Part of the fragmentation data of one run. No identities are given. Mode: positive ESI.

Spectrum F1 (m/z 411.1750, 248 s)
{120.021, 21}
{120.079, 21}
{219.062, 34}
{304.068, 50}
{306.120, 56}
{309.107, 35}
{311.124, 45}
{312.130, 61}
{319.092, 86}
{321.144, 61}
{322.078, 21}
{323.123, 21}
{324.131, 57}
{324.166, 21}
{325.138, 48}
{337.103, 652}
{337.141, 26}
{338.106, 164}
{338.146, 37}
{339.155, 999}
{340.159, 243}
{341.159, 32}
{352.163, 51}
{367.183, 39}
{369.165, 25}
{383.183, 46}
{397.159, 76}
{411.176, 46}

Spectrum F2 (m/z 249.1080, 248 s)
{105.068, 103}
{107.045, 78}
{115.052, 120}
{117.067, 189}
{119.081, 215}
{121.060, 140}
{128.059, 123}
{129.064, 92}
{132.048, 93}
{132.055, 151}
{133.057, 64}
{144.056, 71}
{145.056, 69}
{145.065, 87}
{147.038, 176}
{147.069, 124}
{147.077, 622}
{148.045, 78}
{148.081, 81}
{160.046, 207}
{160.054, 78}
{161.055, 247}
{175.072, 629}
{176.073, 79}
{177.053, 69}
{189.050, 138}
{203.065, 999}
{204.068, 140}

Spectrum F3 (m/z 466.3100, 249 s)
{435.257, 999}

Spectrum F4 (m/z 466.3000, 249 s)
{435.260, 999}
{436.242, 45}
{436.263, 335}
{437.271, 118}
{466.301, 891}

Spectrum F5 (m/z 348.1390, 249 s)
{101.056, 29}
{101.062, 26}
{138.033, 15}
{162.090, 18}
{174.085, 13}
{174.093, 14}
{200.070, 28}
{202.085, 35}
{204.100, 16}
{230.079, 999}
{231.081, 135}
{232.079, 11}
{330.130, 376}
{331.131, 52}
{331.142, 19}
{337.142, 13}

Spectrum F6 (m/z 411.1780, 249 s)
{263.105, 105}
{291.100, 113}
{292.109, 113}
{294.088, 108}
{295.059, 78}
{295.096, 125}
{297.111, 91}
{304.073, 999}
{305.077, 240}
{305.117, 98}
{306.124, 732}
{307.128, 202}
{309.112, 522}
{309.148, 83}
{310.116, 148}
{319.097, 402}
{320.099, 146}
{321.148, 274}
{322.083, 88}
{323.128, 150}
{324.135, 326}
{325.140, 95}
{337.107, 556}
{337.144, 97}
{338.108, 116}
{339.158, 798}
{340.161, 192}
{367.117, 130}

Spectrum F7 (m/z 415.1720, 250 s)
{177.090, 124}
{179.107, 49}
{191.070, 126}
{205.086, 142}
{219.065, 353}
{220.069, 47}
{271.098, 36}
{273.114, 56}
{323.166, 45}
{325.105, 37}
{325.145, 84}
{335.129, 86}
{341.174, 59}
{351.161, 230}
{352.163, 52}
{353.140, 248}
{354.146, 170}
{365.140, 40}
{367.119, 139}
{369.172, 293}
{370.175, 76}
{379.153, 115}
{380.159, 125}
{381.161, 36}
{382.143, 272}
{383.144, 75}
{397.165, 999}
{398.169, 247}

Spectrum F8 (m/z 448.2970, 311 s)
{102.017, 77}
{110.021, 70}
{111.020, 225}
{112.017, 107}
{120.021, 142}
{134.095, 75}
{158.059, 181}
{162.131, 69}
{166.163, 71}
{184.075, 67}
{188.142, 90}
{190.160, 503}
{200.104, 86}
{202.161, 264}
{214.126, 153}
{236.106, 93}
{238.119, 97}
{252.142, 67}
{309.204, 68}
{360.140, 126}
{363.124, 90}
{375.162, 103}
{379.161, 67}
{393.162, 66}
{393.180, 84}
{403.278, 377}
{404.285, 122}
{448.299, 999}

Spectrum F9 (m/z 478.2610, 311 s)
{105.070, 41}
{119.085, 28}
{129.071, 32}
{136.061, 34}
{155.089, 56}
{167.086, 33}
{189.094, 37}
{272.170, 26}
{292.108, 25}
{332.140, 28}
{345.115, 143}
{351.109, 28}
{351.124, 142}
{351.137, 50}
{351.165, 27}
{352.130, 58}
{360.129, 95}
{360.143, 139}
{361.130, 25}
{361.138, 62}
{363.124, 37}
{375.155, 104}
{375.170, 104}
{376.162, 78}
{377.158, 25}
{393.173, 999}
{394.173, 231}
{395.183, 29}

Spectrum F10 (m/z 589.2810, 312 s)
{393.167, 197}
{394.159, 15}
{394.175, 48}
{589.277, 999}

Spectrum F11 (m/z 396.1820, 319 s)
{309.117, 237}
{310.116, 187}
{310.128, 51}
{311.127, 53}
{318.128, 245}
{319.134, 225}
{333.151, 84}
{334.155, 172}
{337.147, 138}
{338.158, 61}
{351.162, 486}
{352.167, 999}
{353.174, 284}
{354.144, 84}
{360.143, 72}
{361.143, 96}
{362.143, 45}
{363.164, 112}
{364.169, 40}
{366.144, 56}
{375.163, 69}
{376.158, 55}
{376.175, 72}
{377.179, 63}
{378.184, 146}
{381.172, 49}
{393.175, 261}
{394.178, 541}

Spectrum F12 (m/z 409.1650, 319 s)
{111.083, 881}
{121.065, 224}
{123.082, 198}
{139.078, 969}
{214.067, 95}
{229.091, 104}
{247.100, 282}
{315.107, 131}
{321.119, 129}
{330.133, 571}
{331.134, 209}
{333.119, 514}
{334.113, 91}
{334.126, 93}
{343.102, 120}
{345.152, 367}
{345.164, 164}
{346.155, 70}
{358.107, 73}
{358.129, 371}
{361.118, 227}
{362.127, 77}
{363.129, 115}
{363.167, 999}
{364.161, 127}
{364.175, 117}
{373.150, 213}
{391.164, 281}

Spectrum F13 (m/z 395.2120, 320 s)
{395.196, 999}

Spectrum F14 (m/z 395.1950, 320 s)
{351.167, 18}
{393.178, 7}
{395.196, 999}

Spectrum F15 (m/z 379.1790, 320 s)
{309.117, 47}
{322.124, 33}
{322.135, 12}
{323.096, 18}
{323.136, 13}
{324.105, 58}
{325.112, 43}
{333.117, 21}
{337.113, 505}
{338.116, 118}
{339.114, 14}
{339.129, 12}
{344.151, 18}
{346.127, 999}
{347.129, 255}
{348.133, 43}
{348.145, 24}
{349.113, 129}
{350.119, 120}
{351.128, 55}
{352.133, 16}
{361.151, 273}
{362.155, 52}
{363.162, 22}
{364.136, 22}

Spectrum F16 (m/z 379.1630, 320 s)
{266.096, 55}
{279.105, 68}
{280.110, 55}
{281.120, 50}
{293.121, 41}
{294.094, 67}
{294.128, 42}
{303.103, 59}
{308.108, 49}
{309.116, 245}
{317.120, 45}
{321.114, 50}
{322.123, 102}
{323.096, 121}
{324.102, 60}
{333.118, 88}
{337.111, 532}
{338.107, 70}
{338.121, 90}
{345.117, 153}
{346.125, 999}
{347.127, 227}
{347.140, 55}
{349.112, 454}
{350.117, 116}
{351.127, 79}
{361.147, 54}
{379.158, 82}

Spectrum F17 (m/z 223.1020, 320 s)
{169.125, 41}
{171.069, 6}
{177.094, 34}
{178.098, 5}
{183.141, 43}
{195.103, 34}
{195.112, 11}
{205.089, 228}
{206.092, 31}
{223.100, 999}

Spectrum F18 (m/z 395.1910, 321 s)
{296.111, 5}
{309.120, 117}
{310.123, 25}
{318.133, 127}
{319.136, 30}
{321.119, 6}
{322.129, 7}
{323.134, 6}
{333.156, 111}
{334.159, 30}
{337.150, 9}
{351.167, 516}
{352.171, 141}
{353.145, 29}
{353.176, 22}
{354.154, 10}
{362.160, 57}
{363.165, 19}
{365.147, 20}
{366.153, 12}
{375.168, 5}
{377.184, 70}
{378.185, 18}
{393.180, 15}
{395.195, 999}

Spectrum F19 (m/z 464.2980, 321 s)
{148.115, 356}
{149.121, 128}
{150.130, 115}
{161.123, 190}
{162.131, 391}
{163.138, 999}
{164.144, 197}
{174.131, 97}
{176.145, 122}
{179.121, 78}
{188.147, 75}
{189.155, 803}
{190.162, 379}
{191.122, 506}
{191.165, 654}
{205.174, 353}
{206.182, 370}
{219.157, 124}
{233.171, 259}
{234.178, 239}
{377.220, 72}
{389.268, 433}
{390.270, 150}
{401.270, 111}
{403.289, 120}
{404.291, 159}
{432.275, 210}
{433.280, 80}

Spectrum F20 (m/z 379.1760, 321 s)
{379.162, 999}
{379.227, 7}

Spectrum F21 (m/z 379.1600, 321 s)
{337.113, 10}
{339.130, 7}
{346.125, 13}
{348.145, 7}
{361.151, 6}
{363.164, 17}
{379.161, 999}

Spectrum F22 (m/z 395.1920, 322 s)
{296.107, 6}
{309.117, 113}
{310.120, 26}
{318.130, 130}
{319.133, 34}
{321.117, 7}
{322.123, 7}
{323.130, 6}
{333.153, 114}
{334.156, 32}
{337.146, 6}
{351.164, 533}
{351.328, 9}
{352.167, 138}
{353.149, 46}
{353.175, 8}
{354.147, 9}
{362.156, 55}
{363.161, 20}
{365.144, 20}
{366.149, 13}
{377.180, 69}
{378.184, 19}
{395.191, 999}

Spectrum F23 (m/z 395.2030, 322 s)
{266.100, 35}
{281.125, 87}
{293.124, 28}
{295.104, 91}
{296.110, 34}
{297.119, 37}
{300.122, 27}
{303.109, 47}
{309.120, 869}
{310.124, 188}
{311.126, 29}
{317.126, 89}
{318.133, 999}
{319.136, 238}
{320.141, 40}
{321.121, 113}
{322.126, 74}
{323.134, 53}
{333.157, 249}
{334.160, 63}
{351.168, 449}
{352.171, 117}
{353.149, 38}
{362.160, 71}
{363.166, 30}
{365.148, 98}
{366.152, 35}
{377.184, 32}

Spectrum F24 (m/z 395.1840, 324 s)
{351.160, 27}
{352.163, 6}
{381.174, 563}
{381.346, 16}
{381.388, 9}
{381.445, 10}
{382.176, 178}
{382.352, 8}
{383.179, 24}
{395.187, 999}

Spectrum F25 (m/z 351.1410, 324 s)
{280.076, 25}
{281.083, 75}
{294.090, 62}
{295.064, 24}
{295.098, 30}
{296.072, 56}
{297.073, 22}
{309.080, 760}
{309.112, 21}
{309.122, 33}
{310.083, 153}
{311.081, 25}
{311.094, 20}
{318.093, 999}
{318.130, 41}
{319.097, 265}
{320.104, 63}
{321.080, 706}
{322.085, 249}
{323.093, 181}
{324.098, 41}
{333.117, 291}
{334.120, 57}
{335.096, 87}
{335.132, 64}
{336.101, 66}
{337.110, 256}
{338.114, 59}

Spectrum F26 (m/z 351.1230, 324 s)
{225.092, 54}
{251.074, 95}
{252.081, 63}
{265.089, 117}
{266.060, 98}
{266.095, 59}
{267.066, 69}
{275.075, 66}
{279.069, 82}
{281.084, 224}
{289.090, 69}
{293.083, 113}
{294.089, 104}
{295.065, 74}
{303.068, 114}
{305.082, 101}
{307.063, 62}
{309.080, 411}
{310.080, 64}
{317.084, 115}
{318.091, 554}
{319.096, 169}
{321.080, 999}
{322.085, 297}
{323.093, 153}
{335.096, 148}
{337.110, 55}
{351.126, 89}

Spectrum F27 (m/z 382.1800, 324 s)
{309.079, 6}
{339.126, 18}
{340.130, 8}
{348.139, 27}
{349.143, 13}
{351.126, 11}
{352.131, 7}
{363.163, 18}
{364.166, 15}
{382.178, 999}

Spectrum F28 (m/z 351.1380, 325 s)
{281.082, 73}
{293.084, 33}
{294.090, 63}
{295.063, 28}
{295.096, 42}
{296.070, 65}
{297.077, 41}
{305.080, 26}
{309.078, 758}
{309.114, 59}
{310.082, 182}
{311.079, 21}
{311.094, 23}
{318.091, 999}
{319.095, 254}
{320.099, 51}
{321.078, 724}
{322.082, 298}
{323.091, 200}
{323.129, 26}
{324.095, 35}
{333.114, 304}
{334.117, 86}
{335.093, 78}
{335.127, 53}
{336.099, 64}
{337.109, 230}
{338.113, 48}

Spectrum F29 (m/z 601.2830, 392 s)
{393.166, 183}
{394.156, 15}
{394.173, 37}
{395.173, 8}
{601.276, 999}

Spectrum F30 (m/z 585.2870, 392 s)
{393.167, 8}
{525.229, 5}
{541.256, 10}
{583.274, 7}
{585.284, 999}

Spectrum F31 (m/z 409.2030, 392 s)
{177.086, 67}
{189.089, 73}
{295.130, 102}
{308.138, 64}
{309.109, 115}
{323.125, 999}
{324.134, 133}
{331.131, 75}
{332.136, 917}
{333.144, 204}
{335.123, 171}
{336.123, 105}
{337.138, 70}
{347.163, 233}
{353.140, 85}
{365.132, 103}
{365.163, 324}
{365.179, 198}
{366.177, 166}
{367.151, 63}
{374.149, 332}
{375.155, 162}
{376.160, 137}
{379.152, 229}
{389.170, 210}
{391.187, 104}
{407.187, 179}
{409.204, 186}

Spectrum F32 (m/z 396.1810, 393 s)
{181.048, 6}
{249.107, 157}
{250.109, 14}
{353.207, 6}
{378.133, 6}
{381.163, 10}
{396.182, 999}

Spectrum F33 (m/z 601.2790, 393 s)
{111.017, 11}
{393.163, 341}
{394.166, 91}
{395.169, 18}
{585.284, 5}
{601.271, 999}

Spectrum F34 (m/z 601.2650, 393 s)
{365.169, 45}
{366.169, 13}
{375.157, 7}
{379.144, 11}
{381.164, 71}
{382.164, 17}
{393.162, 637}
{394.165, 169}
{395.157, 9}
{395.173, 28}
{423.172, 58}
{424.162, 6}
{424.179, 8}
{528.205, 45}
{529.198, 10}
{529.218, 12}
{557.212, 23}
{557.252, 22}
{558.223, 14}
{583.223, 10}
{583.259, 10}
{585.235, 10}
{601.269, 999}

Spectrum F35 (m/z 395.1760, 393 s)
{309.108, 91}
{319.126, 78}
{321.113, 60}
{323.086, 766}
{324.082, 67}
{324.095, 135}
{325.096, 191}
{325.110, 99}
{325.138, 61}
{332.098, 406}
{333.099, 57}
{336.093, 61}
{337.100, 119}
{339.120, 61}
{347.119, 312}
{347.131, 83}
{348.119, 64}
{348.134, 72}
{351.111, 142}
{351.128, 67}
{353.131, 676}
{354.135, 163}
{362.144, 999}
{363.152, 229}
{365.131, 715}
{366.135, 298}
{377.163, 79}
{395.177, 253}

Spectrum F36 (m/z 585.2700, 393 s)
{585.193, 9}
{585.225, 46}
{585.273, 999}
{585.341, 7}

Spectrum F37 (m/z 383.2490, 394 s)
{107.083, 388}
{131.083, 238}
{133.098, 280}
{143.080, 298}
{145.099, 386}
{155.082, 497}
{159.076, 163}
{169.097, 191}
{171.112, 217}
{173.091, 432}
{173.129, 204}
{183.112, 232}
{197.126, 199}
{207.111, 233}
{209.125, 221}
{225.123, 192}
{239.173, 830}
{240.177, 198}
{249.159, 625}
{267.168, 999}
{268.174, 252}
{289.109, 382}
{341.168, 309}
{343.145, 244}
{347.232, 310}
{365.240, 333}
{369.161, 380}
{383.250, 547}

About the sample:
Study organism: Fungi
MS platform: Xevo G2-S QTof
Study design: Fungal isolates from the Brazilian Amazon, obtained from different sources, were cultured on solid medium and extracted for untargeted metabolomics. Each isolate is profiled once, so the design is a survey without defined comparison groups.
Method: Xevo G2-S QTof, ESI positive, reverse phase C18
Extract: ethyl acetate (100%)
Medium: solid medium
Material: fungal culture
Title: Fungi from Brazilian amazon - MMSRG
